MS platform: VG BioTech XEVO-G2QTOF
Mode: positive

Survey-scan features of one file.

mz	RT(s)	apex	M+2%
527.193	459	1.4e2	-
197.152	459	1.4e2	-
251.132	459	1.4e2	-
269.217	459	1.6e2	-
199.167	459	1.5e2	-
141.982	459	1.3e2	-
130.045	459	1.8e2	-
113.019	459	1.5e2	-
213.186	459	1.2e2	-
90.505	460	4.3e2	-
171.152	460	2.0e2	-
186.981	460	1.5e2	-
113.016	460	2.0e2	-
190.958	460	1.7e2	-
188.956	460	1.6e2	-
153.126	460	2.0e2	-
147.933	460	1.5e2	-
251.197	460	1.3e2	-
190.953	460	1.7e2	-
186.955	460	1.4e2	-
163.038	461	2.3e2	-
295.224	461	1.8e2	-
1000.824	461	1.6e2	-
433.238	461	1.2e2	-
507.229	462	3.2e2	-
186.983	462	1.7e2	-
281.250	462	1.4e2	-
346.599	462	1.5e2	-
593.112	462	1.3e2	-
172.168	463	4.6e2	-
449.231	463	4.6e2	-
529.223	463	4.1e2	-
1059.349	463	3.1e2	-
405.233	463	3.0e2	-
305.574	463	2.8e2	-
324.094	463	2.5e2	-
556.263	463	1.9e2	-
327.083	463	1.7e2	-
326.584	463	1.6e2	-
651.134	463	1.6e2	-
524.201	463	1.3e2	-
316.102	465	3.9e2	-
552.208	465	3.7e2	-
550.164	465	3.2e2	-
1038.422	465	2.7e2	-
523.222	465	2.7e2	-
269.208	465	2.5e2	-
551.170	465	2.2e2	-
609.150	465	1.7e2	-
557.247	465	1.2e2	-
304.569	466	4.8e2	-
308.110	466	3.6e2	-
345.612	466	2.6e2	-
324.080	466	2.0e2	-
147.929	466	1.5e2	-
251.196	466	1.4e2	-
521.191	467	1.3e2	-
467.244	467	1.3e2	-
345.596	467	2.2e2	-
648.208	467	1.3e2	-
169.974	467	1.3e2	-
304.578	468	3.4e2	-
251.203	468	1.6e2	-
153.128	468	1.5e2	-
549.171	468	1.3e2	-
184.987	469	4.0e2	-
521.202	469	1.9e2	-
130.008	469	3.0e2	-
493.182	469	2.2e2	-
466.238	469	1.4e2	-
128.948	469	1.3e2	-
131.533	469	1.3e2	-
112.521	470	1.9e2	-
251.139	470	1.5e2	-
165.985	470	1.3e2	-
528.296	470	2.9e2	-
91.505	470	1.8e2	-
213.182	471	1.5e2	-
281.246	471	1.3e2	-
186.980	471	1.9e2	-
153.127	471	1.5e2	-
130.965	471	1.3e2	-
163.041	473	3.3e2	-
139.984	473	2.6e2	-
113.015	473	1.9e2	-
297.238	473	1.3e2	-
251.142	473	2.5e2	-
181.164	474	1.4e2	-
319.303	474	2.3e2	-
223.987	474	1.7e2	-
130.054	474	1.4e2	-
149.932	474	1.4e2	-
153.122	474	1.3e2	-
269.212	474	2.7e2	-
130.005	474	2.1e2	-
112.519	474	2.0e2	-
91.502	474	1.5e2	-
143.040	474	1.4e2	-
163.038	475	3.2e2	-
190.956	475	2.2e2	-
171.149	475	1.9e2	-
199.168	475	1.9e2	-
281.249	475	3.4e2	-
142.121	475	2.9e2	-
130.009	475	2.5e2	-
186.959	475	1.7e2	-
251.204	475	2.2e2	-
147.931	476	2.0e2	-
157.998	476	2.2e2	-
182.963	476	1.4e2	-
190.957	476	2.5e2	-
158.966	476	2.0e2	-
213.183	476	1.8e2	-
295.223	476	1.4e2	-
141.986	476	1.8e2	-
143.038	476	1.3e2	-
169.977	477	2.0e2	-
511.188	477	2.0e2	-
188.959	477	1.6e2	-
511.175	477	1.4e2	-
101.070	477	1.8e2	-
163.041	478	3.1e2	-
251.138	478	2.1e2	-
511.202	478	2.4e2	-
158.002	479	4.3e2	-
111.520	479	4.3e2	-
269.208	479	2.2e2	-
213.178	479	1.5e2	-
279.231	479	1.4e2	-
143.037	479	1.3e2	-
142.120	480	2.8e2	-
295.231	480	1.5e2	-
176.094	480	1.3e2	-
648.211	480	1.4e2	-
158.006	481	3.1e2	-
130.006	481	2.7e2	-
251.139	481	3.1e2	-
195.995	481	1.8e2	-
186.988	481	1.3e2	-
140.996	481	1.9e2	-
495.241	481	1.7e2	-
251.196	481	1.4e2	-
90.506	483	4.4e2	-
199.169	483	1.9e2	-
147.079	483	1.5e2	-
199.179	483	1.3e2	-
148.059	483	2.8e2	-
648.224	483	1.2e2	-
188.958	484	2.0e2	-
169.975	484	1.4e2	-
139.988	484	3.6e2	-
141.981	484	1.4e2	-
149.930	484	1.6e2	-
171.992	484	1.3e2	-
251.201	485	2.6e2	-
111.523	485	2.7e2	-
153.128	485	1.7e2	-
213.190	485	1.4e2	-
129.126	485	1.3e2	-
295.227	485	3.0e2	-
147.935	485	1.3e2	-
112.520	485	2.9e2	-
547.201	485	2.4e2	-
184.086	485	1.8e2	-
141.984	486	1.7e2	-
297.241	486	1.4e2	-
113.016	486	2.5e2	-
131.533	486	2.0e2	-
182.961	486	1.7e2	-
491.240	486	4.1e2	-
269.213	486	1.7e2	-
130.008	486	1.7e2	-
169.979	486	1.5e2	-
111.116	486	1.5e2	-
176.095	486	1.3e2	-
110.020	486	3.3e2	-
153.130	486	1.4e2	-
109.521	486	1.4e2	-
158.985	486	1.3e2	-
186.981	487	3.7e2	-
188.956	487	1.7e2	-
154.991	487	1.5e2	-
140.993	487	1.4e2	-
153.123	487	1.4e2	-
102.034	487	1.3e2	-
491.253	487	2.3e2	-
142.123	488	2.4e2	-
511.201	488	2.1e2	-
554.315	488	1.7e2	-
129.128	488	2.8e2	-
449.111	488	1.8e2	-
188.959	488	1.9e2	-
279.236	488	1.5e2	-
160.096	488	1.4e2	-
295.233	488	1.3e2	-
158.961	488	4.4e2	-
91.504	488	1.8e2	-
355.105	488	1.3e2	-
163.036	489	2.5e2	-
110.020	489	2.7e2	-
158.000	489	2.1e2	-
156.990	490	2.2e2	-
91.499	490	1.6e2	-
176.092	490	1.3e2	-
199.163	490	1.2e2	-
184.992	490	2.5e2	-
111.521	490	3.5e2	-
186.956	490	1.4e2	-
149.931	490	1.4e2	-
387.191	491	2.3e2	-
355.102	491	1.3e2	-
148.057	491	1.2e2	-
142.123	491	3.6e2	-
387.200	491	1.5e2	-
190.959	491	1.4e2	-
251.138	491	2.3e2	-
195.991	491	1.3e2	-
130.007	491	2.1e2	-
158.002	492	3.2e2	-
279.228	492	1.6e2	-
387.182	492	1.5e2	-
115.963	492	1.3e2	-
163.039	492	3.4e2	-
297.240	492	1.9e2	-
188.953	492	1.6e2	-
169.979	492	1.5e2	-
113.016	492	2.7e2	-
141.984	492	1.7e2	-
227.202	492	1.5e2	-
223.989	492	2.1e2	-
251.142	492	1.5e2	-
140.995	492	1.5e2	-
110.021	494	3.0e2	-
91.504	494	3.4e2	-
281.245	494	3.1e2	-
325.240	494	2.2e2	-
258.277	494	1.5e2	-
176.088	494	1.4e2	-
158.004	494	2.9e2	-
251.198	494	2.6e2	-
90.508	494	2.6e2	-
142.121	494	2.2e2	-
295.225	494	2.1e2	-
269.217	494	1.5e2	-
130.969	494	1.3e2	-
110.019	495	3.5e2	-
190.960	495	1.4e2	-
147.934	495	1.3e2	-
281.249	495	2.8e2	-
140.998	495	1.4e2	-
648.216	495	1.4e2	-
447.253	495	1.3e2	-
188.957	495	2.4e2	-
163.035	496	2.2e2	-
110.022	496	1.8e2	-
181.155	496	1.4e2	-
101.071	496	1.3e2	-
112.520	496	3.4e2	-
297.251	496	1.8e2	-
130.054	496	1.7e2	-
148.059	496	1.5e2	-
182.962	496	1.3e2	-
185.153	496	1.3e2	-
195.993	496	1.2e2	-
131.533	497	1.6e2	-
163.044	497	1.4e2	-
297.244	497	2.2e2	-
113.019	497	3.1e2	-
227.201	497	1.4e2	-
251.197	497	1.5e2	-
211.168	498	1.4e2	-
182.984	498	1.2e2	-
335.258	498	5.0e2	-
130.050	499	4.2e2	-
158.001	499	2.3e2	-
186.957	499	1.6e2	-
91.501	499	2.4e2	-
182.959	499	1.9e2	-
167.145	499	1.3e2	-
279.234	499	2.9e2	-
156.991	499	2.1e2	-
110.022	499	1.8e2	-
336.254	500	1.4e2	-
297.244	500	2.0e2	-
143.957	500	1.7e2	-
102.032	500	1.4e2	-
147.931	500	2.2e2	-
281.254	500	1.9e2	-
447.255	500	1.7e2	-
130.012	500	1.6e2	-
190.961	500	1.8e2	-
171.147	500	1.3e2	-
111.117	501	2.3e2	-
186.986	501	2.0e2	-
281.244	501	1.9e2	-
141.982	501	2.3e2	-
130.005	501	2.1e2	-
131.534	501	1.6e2	-
199.170	501	3.3e2	-
188.956	501	2.0e2	-
113.020	501	1.8e2	-
157.998	501	1.6e2	-
176.091	502	1.4e2	-
648.208	502	1.4e2	-
112.515	502	1.3e2	-
139.984	502	2.4e2	-
186.981	502	2.3e2	-
367.653	502	1.8e2	-
281.250	502	3.4e2	-
90.503	502	2.8e2	-
694.398	502	1.8e2	-
342.297	502	1.3e2	-
101.070	502	1.3e2	-
367.153	503	3.0e2	-
149.932	503	2.4e2	-
261.221	503	2.1e2	-
223.995	503	1.9e2	-
497.325	503	1.6e2	-
153.128	503	1.5e2	-
195.989	503	1.3e2	-
367.147	504	4.2e2	-
497.309	504	1.4e2	-
449.105	504	1.2e2	-
110.019	504	3.6e2	-
223.989	504	2.0e2	-
368.147	505	2.1e2	-
261.217	505	3.3e2	-
335.271	505	3.2e2	-
527.188	505	1.4e2	-
251.143	505	2.2e2	-
190.956	505	1.9e2	-
156.989	505	1.8e2	-
715.329	505	1.4e2	-
147.076	505	2.6e2	-
141.985	505	2.1e2	-
293.210	505	1.4e2	-
114.017	505	1.4e2	-
113.016	506	2.7e2	-
188.959	506	1.4e2	-
158.957	506	2.5e2	-
354.271	506	2.5e2	-
184.983	506	4.1e2	-
158.963	506	2.3e2	-
158.004	506	2.3e2	-
171.148	506	1.5e2	-
101.072	506	1.5e2	-
89.507	506	1.3e2	-
160.099	506	1.4e2	-
165.984	506	1.6e2	-
279.233	507	3.4e2	-
165.981	508	1.5e2	-
251.134	508	1.5e2	-
186.979	508	2.3e2	-
153.126	508	1.6e2	-
139.983	509	1.9e2	-
142.120	509	1.9e2	-
527.190	509	1.4e2	-
297.244	509	2.8e2	-
223.985	509	1.4e2	-
281.249	509	2.8e2	-
148.059	509	1.5e2	-
156.990	509	1.4e2	-
102.034	509	1.3e2	-
295.229	509	1.5e2	-
186.984	510	3.8e2	-
130.049	510	3.1e2	-
519.326	510	1.2e2	-
142.123	510	2.8e2	-
476.270	510	2.8e2	-
182.963	511	2.1e2	-
297.247	511	1.9e2	-
130.005	511	1.6e2	-
112.518	511	3.3e2	-
223.990	511	2.4e2	-
130.009	511	1.5e2	-
158.001	511	2.6e2	-
181.120	511	1.6e2	-
141.982	511	1.2e2	-
158.958	511	2.1e2	-
297.235	511	1.8e2	-
165.982	511	1.3e2	-
139.990	512	3.5e2	-
141.987	512	1.8e2	-
176.092	512	1.5e2	-
199.171	512	1.4e2	-
251.196	512	1.4e2	-
111.522	512	3.6e2	-
140.996	512	2.0e2	-
519.318	512	1.7e2	-
139.987	512	4.4e2	-
213.149	512	1.5e2	-
190.956	512	1.3e2	-
163.039	512	3.2e2	-
148.061	513	1.5e2	-
336.261	513	1.6e2	-
156.989	513	1.3e2	-
91.505	515	2.0e2	-
367.155	515	1.3e2	-
213.189	515	1.3e2	-
188.960	515	2.7e2	-
